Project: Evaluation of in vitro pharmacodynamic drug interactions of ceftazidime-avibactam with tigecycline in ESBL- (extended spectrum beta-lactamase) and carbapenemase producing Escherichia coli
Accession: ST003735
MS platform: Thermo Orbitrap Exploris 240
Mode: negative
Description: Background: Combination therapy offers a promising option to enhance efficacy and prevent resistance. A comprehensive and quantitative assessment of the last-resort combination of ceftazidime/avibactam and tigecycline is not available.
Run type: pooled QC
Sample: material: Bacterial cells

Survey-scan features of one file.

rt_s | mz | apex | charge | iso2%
555 | 141.0408 | 3.4e5 | - | -
555 | 258.1825 | 2.1e5 | 1 | -
555 | 266.0744 | 1.1e5 | - | -
555 | 253.1447 | 9.5e4 | - | -
555 | 328.1258 | 8.1e4 | - | -
556 | 61.9884 | 2.1e6 | - | -
556 | 179.0383 | 5.8e5 | 1 | -
556 | 141.0140 | 5.3e5 | - | -
556 | 140.9945 | 4.2e5 | - | -
556 | 585.3432 | 1.3e5 | - | -
556 | 688.4918 | 1.0e5 | - | -
556 | 380.1241 | 9.0e4 | - | -
556 | 305.0125 | 8.8e4 | - | -
556 | 119.0171 | 7.1e5 | 1 | -
556 | 307.0676 | 4.2e5 | - | -
556 | 303.0340 | 1.6e5 | - | -
556 | 448.1501 | 1.3e5 | - | -
556 | 251.0594 | 1.1e5 | - | -
556 | 167.0328 | 9.2e4 | - | -
556 | 453.1260 | 8.3e4 | - | -
557 | 141.0395 | 3.6e5 | 1 | -
557 | 222.0304 | 2.8e5 | 1 | -
557 | 367.0893 | 2.5e5 | 1 | -
558 | 140.9938 | 3.6e5 | - | -
558 | 493.0845 | 1.0e5 | 1 | -
558 | 240.9698 | 8.4e4 | - | -
559 | 269.2124 | 1.3e5 | - | -
559 | 425.0586 | 8.1e4 | 1 | -
560 | 61.9884 | 1.9e6 | - | -
560 | 141.0205 | 3.7e5 | - | -
560 | 323.0447 | 3.6e5 | - | -
563 | 136.8633 | 8.9e4 | - | -
564 | 61.0182 | 2.1e6 | - | -
564 | 143.9916 | 6.1e5 | - | -
565 | 158.9393 | 3.2e5 | - | -
566 | 61.0181 | 2.1e6 | - | -
566 | 141.0207 | 3.3e5 | - | -
567 | 83.0252 | 5.3e5 | - | -
568 | 132.8680 | 4.1e5 | - | -
568 | 203.0233 | 1.2e5 | - | -
568 | 134.0474 | 8.6e4 | - | -
570 | 141.0142 | 3.0e5 | - | -
570 | 129.9760 | 2.1e5 | - | -
571 | 141.0403 | 2.1e5 | - | -
571 | 132.8680 | 5.1e5 | - | -
572 | 217.0032 | 2.8e5 | - | -
573 | 156.9910 | 8.2e5 | - | -
573 | 83.0252 | 5.4e5 | 1 | -
573 | 141.0214 | 1.7e5 | - | -
574 | 136.8634 | 1.5e5 | - | -
574 | 202.0265 | 9.5e4 | - | -
575 | 61.0182 | 2.0e6 | - | -
575 | 140.9949 | 1.6e5 | - | -
576 | 201.0257 | 7.7e5 | 1 | -
579 | 83.0252 | 5.1e5 | - | -
579 | 123.9022 | 3.7e5 | - | -
582 | 61.0181 | 2.0e6 | - | -
582 | 125.9005 | 1.5e5 | - | -
584 | 61.0182 | 2.1e6 | - | -
584 | 83.0252 | 4.9e5 | - | -
584 | 140.9947 | 8.5e4 | - | -
584 | 74.0248 | 1.7e5 | - | -
586 | 162.0063 | 2.2e5 | - | -
587 | 77.0286 | 1.8e6 | - | -
587 | 83.0252 | 5.1e5 | - | -
587 | 89.0245 | 4.7e5 | - | -
587 | 159.0318 | 3.8e5 | - | -
587 | 74.0248 | 3.1e5 | - | -
588 | 73.0296 | 3.8e5 | - | -
588 | 119.9472 | 2.3e5 | - | -
588 | 172.9581 | 3.0e5 | - | -
588 | 320.0477 | 1.4e5 | - | -
588 | 388.0744 | 1.2e5 | 1 | -
588 | 121.9442 | 8.0e4 | - | -
589 | 141.0398 | 1.0e5 | - | -
589 | 83.0252 | 5.1e5 | - | -
589 | 293.0288 | 1.1e5 | - | -
590 | 61.0182 | 2.0e6 | - | -
591 | 140.9936 | 9.2e4 | - | -
593 | 230.0396 | 5.3e5 | 1 | -
593 | 227.0652 | 3.0e5 | 1 | -
593 | 145.0620 | 9.7e5 | 1 | -
594 | 61.0182 | 2.0e6 | - | -
594 | 73.0296 | 3.7e5 | - | -
594 | 119.0172 | 2.2e5 | - | -
594 | 182.9217 | 1.1e5 | - | -
595 | 127.0014 | 1.3e6 | - | -
596 | 61.0181 | 2.0e6 | - | -
596 | 140.9946 | 9.4e4 | - | -
598 | 73.0296 | 3.7e5 | - | -
598 | 155.0019 | 3.3e5 | - | -
599 | 123.9022 | 3.7e5 | - | -
599 | 179.0383 | 1.8e5 | - | -
599 | 141.0206 | 1.0e5 | - | -
599 | 141.0405 | 8.6e4 | - | -
599 | 61.0181 | 1.9e6 | - | -
599 | 130.9924 | 1.4e5 | - | -
600 | 89.0245 | 4.6e5 | - | -
600 | 125.0433 | 3.5e5 | 1 | -
601 | 83.0252 | 4.5e5 | - | -
601 | 284.1366 | 1.5e5 | 1 | -
601 | 180.9238 | 2.5e5 | - | -
601 | 136.8634 | 2.0e5 | - | -
601 | 235.9738 | 1.6e5 | - | -
602 | 141.0190 | 3.9e5 | - | -
602 | 134.8663 | 2.0e5 | - | -
604 | 132.8680 | 7.9e5 | - | -
604 | 155.0020 | 3.2e5 | - | -
604 | 134.8651 | 3.9e5 | - | -
604 | 108.0425 | 3.0e5 | - | -
605 | 136.8634 | 1.7e5 | - | -
606 | 61.0182 | 2.0e6 | - | -
606 | 203.0233 | 1.1e5 | - | -
606 | 108.0426 | 1.9e6 | - | -
606 | 123.9022 | 3.8e5 | - | -
607 | 193.0202 | 2.0e6 | - | -
608 | 245.0601 | 3.7e5 | - | -
608 | 179.0563 | 1.8e5 | - | -
608 | 251.0774 | 1.6e5 | 1 | -
610 | 61.0181 | 1.9e6 | - | -
610 | 190.0457 | 7.8e5 | 1 | -
610 | 282.0078 | 1.0e5 | - | -
610 | 107.0392 | 1.0e5 | - | -
610 | 160.0825 | 1.7e6 | - | -
610 | 239.0742 | 9.4e5 | - | -
610 | 77.0286 | 5.1e5 | - | -
610 | 291.1142 | 1.6e5 | - | -
610 | 154.0624 | 1.1e5 | - | -
610 | 272.0488 | 8.5e4 | - | -
611 | 83.0252 | 3.6e5 | - | -
611 | 166.0012 | 1.7e5 | - | -
611 | 61.0182 | 2.0e6 | - | -
611 | 142.0204 | 4.1e5 | - | -
612 | 155.0019 | 3.2e5 | - | -
612 | 136.8634 | 1.4e5 | - | -
612 | 278.0007 | 1.1e5 | - | -
614 | 65.0146 | 1.6e5 | - | -
614 | 250.9818 | 1.4e5 | - | -
614 | 259.1301 | 1.1e5 | - | -
616 | 61.0182 | 1.9e6 | - | -
616 | 321.0497 | 1.8e5 | 1 | -
617 | 232.9249 | 1.1e5 | - | -
618 | 61.0182 | 1.8e6 | - | -
619 | 136.8634 | 1.6e5 | - | -
620 | 83.0252 | 3.9e5 | - | -
620 | 106.0412 | 1.3e5 | - | -
621 | 61.0182 | 2.0e6 | - | -
621 | 377.0924 | 1.1e5 | - | -
622 | 136.8634 | 1.7e5 | - | -
623 | 242.0856 | 9.9e4 | - | -
625 | 61.0182 | 1.9e6 | - | -
626 | 61.0182 | 2.0e6 | - | -
626 | 172.9581 | 3.0e5 | - | -
627 | 588.1002 | 8.0e4 | 1 | -
628 | 155.0020 | 3.7e5 | - | -
629 | 259.1301 | 1.3e5 | 1 | -
630 | 256.1305 | 5.0e5 | 1 | -
630 | 131.0352 | 2.5e5 | 1 | -
630 | 237.0618 | 1.1e5 | 1 | -
631 | 116.9287 | 3.8e5 | - | -
631 | 179.0383 | 1.5e5 | - | -
633 | 160.0825 | 8.0e5 | - | -
633 | 73.0296 | 3.8e5 | - | -
635 | 158.9395 | 3.2e5 | - | -
635 | 136.8634 | 1.5e5 | - | -
635 | 83.0251 | 3.0e5 | - | -
637 | 155.0019 | 4.0e5 | - | -
637 | 127.0014 | 6.6e5 | - | -
638 | 61.0181 | 1.9e6 | - | -
639 | 89.0245 | 3.8e5 | - | -
639 | 245.1144 | 1.2e5 | 1 | -
639 | 223.7986 | 8.2e4 | - | -
641 | 179.0383 | 1.3e5 | - | -
643 | 89.0245 | 4.1e5 | - | -
643 | 83.0252 | 3.3e5 | - | -
645 | 136.8633 | 1.4e5 | - | -
645 | 155.0019 | 4.1e5 | - | -
645 | 131.0351 | 2.6e5 | - | -
646 | 116.9287 | 4.4e5 | - | -
646 | 73.0296 | 4.0e5 | - | -
647 | 61.0182 | 1.9e6 | - | -
647 | 83.0252 | 3.4e5 | - | -
647 | 330.0612 | 1.2e5 | 1 | -
647 | 136.8634 | 1.3e5 | - | -
650 | 116.9287 | 4.7e5 | - | -
650 | 155.0019 | 4.1e5 | - | -
650 | 73.0296 | 3.8e5 | - | -
650 | 83.0252 | 3.3e5 | - | -
650 | 60.0181 | 8.6e4 | - | -
651 | 61.0182 | 2.0e6 | - | -
651 | 127.0014 | 5.3e5 | - | -
653 | 231.0988 | 8.3e4 | 1 | -
655 | 116.9287 | 4.8e5 | - | -
655 | 61.0182 | 1.9e6 | - | -
655 | 131.0351 | 3.6e5 | - | -
655 | 179.0383 | 1.5e5 | - | -
656 | 410.5643 | 2.5e5 | 2 | -
657 | 83.0252 | 3.6e5 | - | -
658 | 61.0182 | 1.9e6 | - | -
658 | 245.1145 | 6.0e5 | 1 | -
